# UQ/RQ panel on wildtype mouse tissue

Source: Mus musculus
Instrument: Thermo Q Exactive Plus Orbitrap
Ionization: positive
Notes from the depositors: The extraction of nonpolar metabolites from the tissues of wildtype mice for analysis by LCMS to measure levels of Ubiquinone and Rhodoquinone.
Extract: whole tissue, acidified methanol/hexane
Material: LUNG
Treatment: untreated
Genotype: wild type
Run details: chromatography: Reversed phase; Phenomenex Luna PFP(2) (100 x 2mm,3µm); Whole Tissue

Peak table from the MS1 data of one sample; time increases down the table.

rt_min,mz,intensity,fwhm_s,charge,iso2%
8.14,949.667,6.4e4,11,1,-
8.14,814.654,4.4e4,2,-,-
8.14,901.691,3.9e4,1,-,-
8.14,757.570,3.3e4,3,-,-
8.14,969.739,3.2e4,4,-,-
8.14,775.430,3.0e4,3,-,-
8.14,755.560,2.9e4,2,-,-
8.14,735.586,2.7e4,3,-,-
8.14,821.590,2.7e4,1,-,-
8.14,661.442,2.4e4,1,-,-
8.14,853.589,2.3e4,2,-,-
8.14,845.622,4.5e4,23,-,-
8.14,929.692,4.1e4,2,-,-
8.14,839.651,3.9e4,2,-,-
8.14,847.632,3.7e4,7,-,-
8.14,608.577,3.4e4,30,-,-
8.14,947.730,3.3e4,2,-,-
8.14,675.500,3.2e4,4,-,-
8.14,862.624,2.6e4,10,-,-
8.14,705.502,2.4e4,9,-,-
8.14,627.596,2.3e4,8,-,-
8.15,864.624,3.7e4,1,-,-
8.15,727.410,3.4e4,3,1,-
8.15,903.615,2.7e4,2,-,-
8.15,924.778,5.8e4,2,-,-
8.15,647.472,5.4e4,10,-,-
8.15,951.756,5.2e4,2,-,-
8.15,813.615,4.9e4,1,-,-
8.15,639.352,4.7e4,37,-,-
8.15,616.625,4.4e4,20,-,-
8.15,864.613,3.9e4,6,-,-
8.15,757.592,3.7e4,4,-,-
8.15,902.680,3.1e4,1,-,-
8.15,733.556,2.9e4,121,-,-
8.15,743.437,2.9e4,5,-,-
8.15,957.696,2.6e4,1,-,-
8.15,905.834,2.6e4,3,-,-
8.15,849.583,2.5e4,5,-,-
8.15,777.579,2.5e4,4,-,-
8.15,688.521,2.4e4,4,-,-
